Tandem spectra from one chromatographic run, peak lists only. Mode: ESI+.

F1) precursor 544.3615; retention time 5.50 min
-----
413.266 (4)
526.352 (10)
527.355 (4)
544.361 (100)
-----

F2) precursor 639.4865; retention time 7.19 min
-----
321.209 (15)
339.219 (67)
340.225 (11)
355.218 (5)
357.231 (100)
358.235 (21)
359.230 (5)
373.224 (2)
375.242 (36)
376.245 (6)
639.485 (24)
-----

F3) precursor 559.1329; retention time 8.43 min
-----
559.133 (100)
559.394 (5)
-----

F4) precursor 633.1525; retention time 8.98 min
-----
357.063 (3)
633.150 (100)
-----

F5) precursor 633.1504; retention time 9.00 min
-----
184.890 (4)
223.062 (3)
357.065 (3)
633.150 (100)
-----

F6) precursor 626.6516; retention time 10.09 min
-----
190.904 (3)
394.972 (3)
415.973 (3)
455.991 (3)
456.987 (3)
476.995 (3)
477.989 (6)
478.984 (6)
540.009 (4)
541.004 (14)
542.013 (6)
559.020 (4)
560.022 (3)
622.027 (3)
623.031 (100)
623.108 (2)
624.035 (81)
625.033 (9)
-----

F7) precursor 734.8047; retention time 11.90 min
-----
90.975 (10)
156.986 (8)
158.962 (27)
226.950 (100)
294.938 (8)
362.928 (14)
430.911 (5)
-----

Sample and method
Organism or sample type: Homo sapiens
Mass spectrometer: impact
Material: feces
Clinical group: Crohn's disease
Treatment: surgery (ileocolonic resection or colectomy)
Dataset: SEED Grants - IBD Fecal
Accession: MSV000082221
